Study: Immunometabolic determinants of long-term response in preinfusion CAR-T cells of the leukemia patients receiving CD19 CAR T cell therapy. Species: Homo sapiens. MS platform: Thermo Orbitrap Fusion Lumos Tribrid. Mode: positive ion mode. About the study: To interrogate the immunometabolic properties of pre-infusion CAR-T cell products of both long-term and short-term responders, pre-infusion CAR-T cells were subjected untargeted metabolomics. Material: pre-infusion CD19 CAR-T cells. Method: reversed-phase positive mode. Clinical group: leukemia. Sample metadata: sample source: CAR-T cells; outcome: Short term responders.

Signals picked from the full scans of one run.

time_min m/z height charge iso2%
11.58 139.0742 2.2e5 - -
11.58 125.0840 2.1e5 - -
11.58 164.1011 2.0e5 - -
11.58 162.0900 1.6e5 - -
11.61 429.0889 3.3e5 - -
11.62 356.0704 1.5e5 - -
11.63 905.1841 1.5e5 - -
11.65 124.0523 4.6e5 - -
11.65 593.4426 1.6e5 - -
11.69 190.1088 5.1e5 - -
11.69 178.1088 4.6e5 - -
11.69 177.1135 4.3e5 - -
11.69 188.0932 3.7e5 - -
11.69 128.0817 3.6e5 - -
11.69 229.1198 2.3e5 - -
11.69 182.9852 1.7e5 - -
11.70 126.1025 8.8e5 - -
11.70 165.1134 7.3e5 - -
11.70 176.0931 4.9e5 - -
11.70 156.0767 3.6e5 - -
11.70 204.1243 3.1e5 - -
11.70 170.0923 2.6e5 - -
11.70 203.1038 2.2e5 - -
11.70 195.0877 1.9e5 - -
11.70 152.1182 1.8e5 - -
11.70 169.1083 1.6e5 - -
11.71 217.1196 6.3e5 - -
11.71 128.1181 4.0e5 - -
11.71 164.0930 1.6e5 - -
11.73 549.4163 1.6e5 - -
11.73 270.1463 1.5e5 - -
11.74 124.0523 4.2e5 - -
11.74 862.1662 2.9e5 - -
11.74 1073.3073 2.7e5 - -
11.74 853.2494 2.3e5 1 -
11.74 202.0870 2.2e5 - -
11.74 778.6564 2.0e5 - -
11.74 884.6807 2.0e5 - -
11.74 256.1306 1.8e5 - -
11.74 937.8247 1.7e5 - -
11.74 781.6734 1.6e5 - -
11.74 948.7088 1.6e5 2 -
11.74 854.4064 1.5e5 - -
11.74 806.6870 1.4e5 - -
11.74 290.1600 1.4e5 - -
11.74 885.7942 1.4e5 - -
11.76 132.0555 2.9e5 - -
11.76 133.0634 1.9e5 - -
11.76 227.1040 1.8e5 - -
11.76 123.0747 1.4e5 - -
11.76 329.0054 1.4e5 - -
11.77 123.0804 3.3e5 - -
11.77 138.0912 2.8e5 - -
11.77 147.1129 2.4e5 - -
11.77 951.2207 1.9e5 - -
11.77 201.0696 1.5e5 - -
11.79 131.0814 1.7e5 - -
11.79 1103.8064 2.1e5 - -
11.79 194.1401 1.5e5 - -
11.79 781.3890 1.4e5 - -
11.81 503.1078 1.4e5 - -
11.81 125.0363 1.4e5 - -
11.85 820.7398 1.6e5 - -
11.86 900.8012 1.2e6 1 -
11.86 971.7293 9.7e5 2 -
11.86 565.5670 9.5e5 1 -
11.86 993.7425 8.3e5 2 -
11.86 910.8061 8.1e5 1 21
11.86 927.7033 8.0e5 2 -
11.86 905.6900 8.0e5 2 -
11.86 865.7854 6.8e5 1 31
11.86 551.5037 6.0e5 1 -
11.86 1015.7545 5.9e5 2 -
11.86 766.6559 5.7e5 1 -
11.86 357.1473 5.3e5 - -
11.86 822.7550 5.2e5 1 -
11.86 1037.7677 5.2e5 2 -
11.86 883.6769 5.1e5 2 -
11.86 794.6864 4.9e5 1 28
11.86 924.7897 4.8e5 1 -
11.86 740.6405 4.4e5 1 -
11.86 892.7954 4.3e5 1 -
11.86 619.5297 4.1e5 1 -
11.86 890.7795 3.8e5 1 -
11.86 861.6644 3.8e5 - -
11.86 908.7884 3.8e5 - -
11.86 617.5141 3.7e5 1 -
11.86 768.6701 3.5e5 1 -
11.86 591.4987 3.4e5 - -
11.86 906.7724 3.2e5 1 -
11.86 899.7732 3.2e5 - -
11.86 934.8063 3.2e5 1 -
11.86 773.5887 3.0e5 - -
11.86 467.3733 3.0e5 - -
11.86 1059.7814 3.0e5 2 -
11.86 936.8210 3.0e5 - -
11.86 549.4883 2.9e5 - -
11.86 950.8041 2.7e5 1 -
11.86 792.6717 2.7e5 1 -
11.86 970.8639 2.7e5 - -
11.86 938.8013 2.6e5 1 -
11.86 857.7600 2.6e5 - -
11.86 898.7814 2.5e5 - -
11.86 780.3882 2.5e5 - -
11.86 1081.7938 2.5e5 2 -
11.86 999.2897 2.5e5 - -
11.86 939.7598 2.4e5 - -
11.86 862.7864 2.3e5 - -
11.86 846.7549 2.2e5 - -
11.86 971.2231 2.2e5 - -
11.86 780.6708 2.1e5 - -
11.86 1058.9163 2.1e5 1 -
11.86 944.7604 2.0e5 - -
11.86 453.3436 2.0e5 - -
11.86 1014.8897 1.9e5 1 -
11.86 725.7880 1.9e5 - -
11.86 779.2305 1.8e5 - -
11.86 1149.0720 1.8e5 - -
11.86 383.2045 1.8e5 - -
11.86 706.3695 1.8e5 - -
11.86 906.8403 1.8e5 - -
11.86 904.6835 1.7e5 - -
11.86 864.7663 1.7e5 - -
11.86 708.7809 1.6e5 - -
11.86 754.6551 1.6e5 - -
11.86 589.4830 1.5e5 - -
11.86 567.4991 1.5e5 - -
11.86 325.1887 1.5e5 - -
11.86 918.8115 1.5e5 - -
11.86 912.7345 1.5e5 - -
11.86 840.1525 1.4e5 - -
11.87 867.5444 1.2e6 1 -
11.87 820.5467 1.1e6 - -
11.87 575.5037 1.0e6 1 -
11.87 885.7520 8.8e5 1 -
11.87 949.7162 8.5e5 2 -
11.87 916.7659 6.6e5 1 -
11.87 865.5298 6.1e5 1 -
11.87 632.6340 5.7e5 - -
11.87 726.7918 5.3e5 - -
11.87 833.5866 5.3e5 - -
11.87 520.5089 5.0e5 - -
11.87 630.6184 4.8e5 - -
11.87 736.5426 4.8e5 - -
11.87 921.8245 4.7e5 1 -
11.87 893.5599 4.6e5 - -
11.87 913.7453 4.4e5 1 -
11.87 871.7381 4.3e5 1 -
11.87 923.8378 3.9e5 1 -
11.87 897.7507 3.9e5 - -
11.87 849.7103 3.9e5 - -
11.87 593.5144 3.7e5 1 -
11.87 855.7446 3.7e5 - -
11.87 699.5960 3.6e5 - -
11.87 841.5290 3.3e5 - -
11.87 745.5952 3.2e5 - -
11.87 883.7724 3.1e5 1 -
11.87 493.3892 2.9e5 - -
11.87 771.5719 2.8e5 - -
11.87 931.7963 2.8e5 1 -
11.87 930.7454 2.6e5 - -
11.87 282.2792 2.6e5 - -
11.87 795.5739 2.5e5 - -
11.87 949.2100 2.2e5 - -
11.87 309.2791 2.1e5 - -
11.87 1074.3035 2.1e5 - -
11.87 802.6306 2.0e5 - -
11.87 905.7589 2.0e5 - -
11.87 927.1973 2.0e5 - -
11.87 817.6422 1.9e5 - -
11.87 1104.3084 1.9e5 - -
11.87 975.8213 1.9e5 - -
11.87 904.7644 1.9e5 - -
11.87 860.6606 1.8e5 - -
11.87 615.4986 1.6e5 - -
11.88 942.7822 1.6e5 - -
11.88 752.6409 1.4e5 - -
11.89 905.8352 3.4e5 - -
11.89 909.7938 2.4e5 - -
11.89 660.6297 2.4e5 - -
11.89 970.7217 1.8e5 - -
11.89 204.1242 1.7e5 - -
11.90 943.7569 2.3e5 - -
11.90 778.5365 1.8e5 - -
11.90 940.7659 1.6e5 - -
11.90 926.8383 1.5e5 - -
11.91 107.9667 5.9e5 - -
11.92 856.5822 9.1e5 - -
11.92 797.5494 8.2e5 - -
11.92 823.5659 7.1e5 - -
11.92 840.5243 4.3e5 - -
11.92 776.6073 2.9e5 - -
11.92 851.7227 2.4e5 - -
11.92 705.5266 2.3e5 - -
11.92 851.5991 2.0e5 - -
11.92 915.7622 1.1e6 - -
11.92 929.7419 4.9e5 - -
11.92 941.7777 3.3e5 - -
11.92 955.7570 3.0e5 - -
11.92 889.7452 2.5e5 - -
